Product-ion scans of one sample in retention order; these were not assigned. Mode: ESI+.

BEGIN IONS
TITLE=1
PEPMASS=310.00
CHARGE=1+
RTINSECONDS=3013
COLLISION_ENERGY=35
251.78 28
263.75 51
289.77 11
292.82 100
END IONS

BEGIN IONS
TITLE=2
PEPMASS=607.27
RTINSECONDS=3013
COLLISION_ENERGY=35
606.89 100
END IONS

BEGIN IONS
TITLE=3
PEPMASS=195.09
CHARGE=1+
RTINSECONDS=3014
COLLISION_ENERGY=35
176.85 100
186.04 96
END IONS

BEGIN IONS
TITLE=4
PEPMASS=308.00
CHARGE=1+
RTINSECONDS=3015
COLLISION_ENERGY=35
247.93 11
261.76 39
265.04 16
265.85 13
273.03 55
280.05 77
280.94 27
289.22 55
289.91 100
291.00 85
END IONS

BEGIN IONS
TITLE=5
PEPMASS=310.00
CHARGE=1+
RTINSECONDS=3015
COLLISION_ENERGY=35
263.75 33
266.01 18
267.78 32
268.86 29
278.24 56
281.97 79
291.69 84
292.74 100
END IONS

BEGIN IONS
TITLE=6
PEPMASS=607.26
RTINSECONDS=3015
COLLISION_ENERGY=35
606.89 100
END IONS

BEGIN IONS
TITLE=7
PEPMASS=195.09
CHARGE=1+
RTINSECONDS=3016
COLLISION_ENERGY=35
194.62 100
END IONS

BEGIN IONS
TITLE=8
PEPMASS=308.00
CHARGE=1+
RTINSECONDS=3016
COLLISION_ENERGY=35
234.76 14
243.78 19
272.04 14
290.69 100
305.68 8
END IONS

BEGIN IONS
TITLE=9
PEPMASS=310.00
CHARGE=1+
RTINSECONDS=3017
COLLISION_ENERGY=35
252.74 40
268.76 37
273.82 31
291.74 100
292.85 68
END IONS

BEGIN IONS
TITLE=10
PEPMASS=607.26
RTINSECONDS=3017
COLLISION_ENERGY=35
606.86 100
END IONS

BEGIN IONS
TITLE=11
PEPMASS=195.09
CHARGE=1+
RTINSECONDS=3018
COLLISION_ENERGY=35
194.64 100
END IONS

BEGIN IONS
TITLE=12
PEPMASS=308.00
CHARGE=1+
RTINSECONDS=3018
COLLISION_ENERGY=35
215.04 34
279.18 26
280.89 28
290.85 100
END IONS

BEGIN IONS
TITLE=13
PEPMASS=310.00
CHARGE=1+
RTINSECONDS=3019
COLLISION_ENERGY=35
137.98 26
250.85 20
263.72 100
282.08 97
290.86 22
291.68 62
END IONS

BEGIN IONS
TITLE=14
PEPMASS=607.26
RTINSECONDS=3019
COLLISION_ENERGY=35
606.92 100
END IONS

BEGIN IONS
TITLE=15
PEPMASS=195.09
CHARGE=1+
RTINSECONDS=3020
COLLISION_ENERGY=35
177.03 100
END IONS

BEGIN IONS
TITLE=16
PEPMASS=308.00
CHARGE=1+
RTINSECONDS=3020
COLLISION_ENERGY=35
153.80 11
272.25 13
279.77 24
289.88 100
END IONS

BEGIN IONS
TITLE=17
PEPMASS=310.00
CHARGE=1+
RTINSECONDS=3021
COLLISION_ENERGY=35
179.81 16
251.74 9
290.80 12
291.96 100
292.98 24
300.37 18
END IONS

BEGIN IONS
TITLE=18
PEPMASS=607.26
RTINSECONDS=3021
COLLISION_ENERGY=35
606.84 100
END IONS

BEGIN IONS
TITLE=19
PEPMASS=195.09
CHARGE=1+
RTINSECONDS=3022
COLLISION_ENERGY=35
194.60 100
END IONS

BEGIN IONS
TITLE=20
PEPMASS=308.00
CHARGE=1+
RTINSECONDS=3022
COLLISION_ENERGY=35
265.81 100
271.82 34
278.70 42
279.71 83
280.92 28
END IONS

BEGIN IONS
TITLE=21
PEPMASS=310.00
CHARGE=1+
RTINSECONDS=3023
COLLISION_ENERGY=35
264.03 23
274.15 47
282.82 26
291.82 100
292.97 85
END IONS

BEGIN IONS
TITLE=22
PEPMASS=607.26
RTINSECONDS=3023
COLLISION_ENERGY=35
606.90 100
END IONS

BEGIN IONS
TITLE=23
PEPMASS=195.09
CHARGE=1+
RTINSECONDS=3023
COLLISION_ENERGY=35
176.85 100
END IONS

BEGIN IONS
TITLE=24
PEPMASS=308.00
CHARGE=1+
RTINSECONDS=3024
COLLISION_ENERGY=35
202.86 41
248.00 100
END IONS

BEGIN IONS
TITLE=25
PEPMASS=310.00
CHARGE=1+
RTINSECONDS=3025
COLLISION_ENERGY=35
246.04 8
273.85 17
281.74 28
288.86 23
289.84 25
291.01 6
291.82 100
292.70 14
END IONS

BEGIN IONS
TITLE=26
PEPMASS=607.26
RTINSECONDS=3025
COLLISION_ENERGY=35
606.89 100
END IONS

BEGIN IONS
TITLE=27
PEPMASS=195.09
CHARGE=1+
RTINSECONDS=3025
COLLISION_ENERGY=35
194.59 100
END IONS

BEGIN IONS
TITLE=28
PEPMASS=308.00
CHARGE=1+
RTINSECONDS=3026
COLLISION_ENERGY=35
208.78 4
265.89 57
266.81 42
279.70 36
290.20 100
290.88 38
304.30 34
END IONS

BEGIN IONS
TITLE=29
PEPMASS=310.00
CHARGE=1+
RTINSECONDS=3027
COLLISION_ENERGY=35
209.76 13
251.90 11
281.77 71
282.83 7
291.21 9
291.89 100
END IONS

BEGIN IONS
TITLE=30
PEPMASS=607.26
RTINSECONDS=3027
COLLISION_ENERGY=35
606.88 100
END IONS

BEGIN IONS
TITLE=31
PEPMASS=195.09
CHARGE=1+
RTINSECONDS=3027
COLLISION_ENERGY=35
133.87 100
END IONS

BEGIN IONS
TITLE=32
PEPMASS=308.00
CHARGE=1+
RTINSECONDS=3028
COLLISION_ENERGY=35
194.85 25
229.87 92
269.74 100
END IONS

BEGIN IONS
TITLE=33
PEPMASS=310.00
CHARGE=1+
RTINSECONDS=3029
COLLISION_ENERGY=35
227.93 23
267.75 22
275.73 25
282.05 10
291.74 100
292.91 52
END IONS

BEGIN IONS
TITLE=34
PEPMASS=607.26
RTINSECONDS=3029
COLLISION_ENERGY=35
606.88 100
END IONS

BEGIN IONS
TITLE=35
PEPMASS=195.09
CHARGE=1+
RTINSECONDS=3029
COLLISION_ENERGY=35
148.82 100
END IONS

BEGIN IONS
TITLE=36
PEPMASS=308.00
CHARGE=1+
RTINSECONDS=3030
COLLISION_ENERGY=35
272.06 16
279.81 20
280.77 20
287.13 24
289.71 87
290.85 100
END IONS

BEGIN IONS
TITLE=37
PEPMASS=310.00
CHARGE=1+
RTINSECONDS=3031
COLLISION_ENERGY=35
251.04 45
265.86 70
268.14 100
268.82 43
281.76 50
291.86 46
292.77 93
307.02 34
END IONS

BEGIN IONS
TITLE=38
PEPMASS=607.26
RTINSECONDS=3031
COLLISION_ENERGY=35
606.92 100
END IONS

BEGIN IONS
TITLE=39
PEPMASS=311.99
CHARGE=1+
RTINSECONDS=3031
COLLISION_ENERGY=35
212.18 10
251.78 12
269.78 25
293.86 97
294.78 100
303.19 13
END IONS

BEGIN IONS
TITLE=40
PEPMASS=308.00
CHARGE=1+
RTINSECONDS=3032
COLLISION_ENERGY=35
279.76 45
280.97 100
289.70 36
290.72 58
END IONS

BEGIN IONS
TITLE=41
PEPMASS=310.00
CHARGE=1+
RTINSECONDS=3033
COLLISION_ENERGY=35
268.71 1
289.02 1
289.78 1
291.70 1
292.96 1
309.60 100
END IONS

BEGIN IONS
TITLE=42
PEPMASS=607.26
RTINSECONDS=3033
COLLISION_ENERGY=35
606.86 100
END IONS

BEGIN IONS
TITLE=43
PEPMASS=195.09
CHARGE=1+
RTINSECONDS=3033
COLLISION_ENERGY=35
147.83 60
176.86 100
END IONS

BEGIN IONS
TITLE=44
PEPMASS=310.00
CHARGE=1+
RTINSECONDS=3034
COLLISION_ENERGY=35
187.78 6
267.07 5
274.31 9
291.03 7
291.75 100
END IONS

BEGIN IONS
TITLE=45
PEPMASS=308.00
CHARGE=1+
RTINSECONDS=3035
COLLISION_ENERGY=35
265.89 18
272.73 47
288.96 34
290.91 100
END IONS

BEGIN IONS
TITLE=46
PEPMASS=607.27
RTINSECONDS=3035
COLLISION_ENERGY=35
606.87 100
END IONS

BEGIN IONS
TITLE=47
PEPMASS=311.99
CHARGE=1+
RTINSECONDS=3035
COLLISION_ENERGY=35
142.90 15
209.80 8
227.05 10
252.90 8
270.70 22
291.21 9
294.75 100
302.87 17
END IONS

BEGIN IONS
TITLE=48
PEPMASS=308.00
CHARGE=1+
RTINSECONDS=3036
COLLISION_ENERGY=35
234.97 38
265.79 71
279.87 56
281.69 36
289.88 26
290.70 100
END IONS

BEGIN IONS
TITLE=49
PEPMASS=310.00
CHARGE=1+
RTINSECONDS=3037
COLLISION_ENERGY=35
168.85 35
263.76 10
274.03 24
281.35 55
291.89 100
292.85 42
300.82 38
303.18 68
END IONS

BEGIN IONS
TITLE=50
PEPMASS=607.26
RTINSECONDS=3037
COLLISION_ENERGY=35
606.89 100
END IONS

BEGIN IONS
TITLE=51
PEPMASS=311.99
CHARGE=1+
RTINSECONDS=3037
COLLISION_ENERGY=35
185.84 6
288.71 6
293.79 100
END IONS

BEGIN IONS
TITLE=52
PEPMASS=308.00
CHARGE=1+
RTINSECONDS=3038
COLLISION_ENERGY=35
154.13 15
272.75 24
281.73 26
289.70 80
290.80 100
END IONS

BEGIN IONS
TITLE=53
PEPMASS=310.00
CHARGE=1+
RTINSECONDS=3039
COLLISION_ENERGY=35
251.97 32
283.81 5
291.75 100
292.69 58
END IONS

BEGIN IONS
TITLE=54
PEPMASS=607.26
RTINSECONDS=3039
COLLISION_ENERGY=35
607.03 100
END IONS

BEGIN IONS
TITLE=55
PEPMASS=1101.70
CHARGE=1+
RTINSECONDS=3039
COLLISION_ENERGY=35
484.87 8
485.97 8
606.87 5
607.96 5
646.87 11
647.94 14
664.87 69
665.88 100
835.05 4
892.11 17
893.03 27
1043.89 71
1084.10 58
1102.08 13
END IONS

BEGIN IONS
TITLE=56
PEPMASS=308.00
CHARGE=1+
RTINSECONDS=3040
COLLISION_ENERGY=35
248.86 6
266.83 16
280.90 16
289.87 100
END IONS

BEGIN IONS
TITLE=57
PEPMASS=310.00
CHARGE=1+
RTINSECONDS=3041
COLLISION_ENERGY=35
288.69 31
291.34 18
292.04 100
292.80 87
END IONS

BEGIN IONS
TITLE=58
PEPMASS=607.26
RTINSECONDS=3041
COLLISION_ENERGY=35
606.88 100
END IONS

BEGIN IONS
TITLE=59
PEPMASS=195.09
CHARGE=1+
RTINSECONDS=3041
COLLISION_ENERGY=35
194.61 100
END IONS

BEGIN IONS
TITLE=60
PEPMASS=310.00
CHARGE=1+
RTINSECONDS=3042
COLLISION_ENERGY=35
250.07 22
252.02 28
264.84 35
267.82 51
273.79 15
288.73 22
291.87 100
END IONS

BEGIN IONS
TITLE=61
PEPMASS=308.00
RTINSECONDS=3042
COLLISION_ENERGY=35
193.84 6
265.19 7
265.87 24
272.85 15
275.76 7
284.87 5
286.98 8
289.70 100
290.84 10
END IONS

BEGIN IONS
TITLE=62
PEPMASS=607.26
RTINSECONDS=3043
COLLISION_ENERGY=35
606.90 100
END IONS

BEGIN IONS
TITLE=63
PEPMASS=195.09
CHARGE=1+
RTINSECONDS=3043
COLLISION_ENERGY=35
194.55 100
END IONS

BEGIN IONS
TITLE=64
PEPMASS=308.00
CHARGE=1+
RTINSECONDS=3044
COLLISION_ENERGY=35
172.83 32
234.02 32
260.93 39
279.80 55
281.70 16
287.22 32
290.71 100
299.15 44
END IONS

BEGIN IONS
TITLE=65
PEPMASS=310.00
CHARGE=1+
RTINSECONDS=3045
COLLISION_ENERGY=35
193.87 4
267.80 5
274.72 9
288.92 16
291.91 100
292.85 84
END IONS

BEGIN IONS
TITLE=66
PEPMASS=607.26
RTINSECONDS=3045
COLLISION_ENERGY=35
606.85 100
END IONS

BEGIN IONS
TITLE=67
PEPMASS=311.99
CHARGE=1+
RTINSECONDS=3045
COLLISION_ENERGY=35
240.23 21
250.84 11
265.80 27
267.12 9
270.04 50
270.70 26
275.77 43
283.69 20
293.75 61
294.87 100
END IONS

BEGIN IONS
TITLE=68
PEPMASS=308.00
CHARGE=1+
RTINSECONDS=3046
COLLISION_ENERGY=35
125.89 57
250.08 34
266.83 100
279.88 52
280.76 67
END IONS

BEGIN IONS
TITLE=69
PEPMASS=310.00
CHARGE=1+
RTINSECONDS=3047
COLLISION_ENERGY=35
234.74 6
273.86 14
281.84 35
282.75 8
283.74 16
291.81 100
292.83 13
END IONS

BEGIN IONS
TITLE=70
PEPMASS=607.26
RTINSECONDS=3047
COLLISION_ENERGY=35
607.02 100
END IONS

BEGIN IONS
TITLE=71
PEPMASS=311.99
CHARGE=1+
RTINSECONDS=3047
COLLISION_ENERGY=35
235.77 10
253.80 12
265.76 13
276.19 10
283.87 18
288.20 19
293.77 100
END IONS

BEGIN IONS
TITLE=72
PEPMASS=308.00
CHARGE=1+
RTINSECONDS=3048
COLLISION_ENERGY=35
275.84 24
279.90 100
281.28 32
285.89 85
287.25 27
290.97 41
END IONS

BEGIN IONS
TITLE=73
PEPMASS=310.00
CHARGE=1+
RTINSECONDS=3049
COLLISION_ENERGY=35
151.09 14
235.87 39
251.81 19
267.76 100
281.70 69
282.75 11
288.16 7
288.84 8
289.73 56
291.78 60
292.78 29
299.94 42
END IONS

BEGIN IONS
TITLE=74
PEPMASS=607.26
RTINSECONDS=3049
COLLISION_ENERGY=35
606.89 100
END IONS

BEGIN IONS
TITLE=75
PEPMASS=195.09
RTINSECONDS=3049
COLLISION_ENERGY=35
194.62 100
195.58 9
END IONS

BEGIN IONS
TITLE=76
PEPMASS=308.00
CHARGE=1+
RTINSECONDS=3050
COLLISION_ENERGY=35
249.88 22
266.18 11
272.34 35
279.89 100
287.94 11
END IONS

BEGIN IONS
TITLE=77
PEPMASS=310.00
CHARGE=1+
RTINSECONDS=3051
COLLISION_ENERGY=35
281.91 32
290.77 28
291.72 100
END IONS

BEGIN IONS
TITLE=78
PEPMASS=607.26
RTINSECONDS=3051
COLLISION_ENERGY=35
606.86 100
END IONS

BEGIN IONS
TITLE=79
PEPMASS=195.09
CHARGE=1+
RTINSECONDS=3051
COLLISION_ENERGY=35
194.61 100
END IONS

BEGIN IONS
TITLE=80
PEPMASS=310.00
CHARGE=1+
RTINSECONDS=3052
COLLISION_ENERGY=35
195.04 8
234.74 7
268.76 49
281.74 10
291.94 100
293.01 5
300.18 16
END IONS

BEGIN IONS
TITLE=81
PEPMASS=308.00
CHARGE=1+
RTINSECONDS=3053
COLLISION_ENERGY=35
263.05 7
272.99 15
281.76 49
289.82 100
290.74 25
END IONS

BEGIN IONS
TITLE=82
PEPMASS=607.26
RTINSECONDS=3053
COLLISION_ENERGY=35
606.89 100
END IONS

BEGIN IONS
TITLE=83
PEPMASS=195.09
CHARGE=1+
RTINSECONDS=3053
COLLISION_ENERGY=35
192.16 100
END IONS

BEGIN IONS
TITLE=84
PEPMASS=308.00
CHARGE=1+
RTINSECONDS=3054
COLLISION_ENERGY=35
280.93 6
289.14 11
289.78 47
290.75 100
END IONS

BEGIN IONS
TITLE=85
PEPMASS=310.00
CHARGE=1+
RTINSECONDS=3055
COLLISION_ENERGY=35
263.83 30
268.88 37
281.81 100
283.81 28
289.78 27
292.33 67
307.00 12
END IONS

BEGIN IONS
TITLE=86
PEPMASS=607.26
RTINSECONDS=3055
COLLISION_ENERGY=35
606.84 100
END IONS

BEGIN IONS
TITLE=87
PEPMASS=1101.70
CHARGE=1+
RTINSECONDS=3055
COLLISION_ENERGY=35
484.89 7
485.87 6
608.01 6
646.88 14
647.94 17
664.90 70
665.85 100
860.02 7
891.95 11
892.93 25
1043.40 15
1044.04 53
1084.11 53
1102.09 14
END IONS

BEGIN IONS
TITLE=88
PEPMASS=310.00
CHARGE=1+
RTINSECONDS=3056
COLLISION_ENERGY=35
213.84 8
250.90 29
263.84 10
267.28 16
268.92 12
281.16 26
292.75 100
END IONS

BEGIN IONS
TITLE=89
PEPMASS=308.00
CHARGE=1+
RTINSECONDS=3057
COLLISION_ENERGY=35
233.07 32
272.09 100
END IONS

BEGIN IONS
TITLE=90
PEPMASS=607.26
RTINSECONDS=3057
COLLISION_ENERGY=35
606.88 100
END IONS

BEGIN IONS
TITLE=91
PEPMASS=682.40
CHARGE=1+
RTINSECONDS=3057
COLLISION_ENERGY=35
246.55 100
568.92 7
606.79 8
618.81 9
620.48 12
623.77 9
638.71 6
647.17 15
652.29 13
662.09 25
663.80 21
664.53 12
673.38 6
674.53 8
END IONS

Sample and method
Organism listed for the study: Solanum lycopersicum
Mass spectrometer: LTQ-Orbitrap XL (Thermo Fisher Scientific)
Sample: cultivar: Micro-Tom; dev stage: stage 3 fruit; ecotype: Micro-Tom; organism: Solanum lycopersicum; tissue: fruit
Data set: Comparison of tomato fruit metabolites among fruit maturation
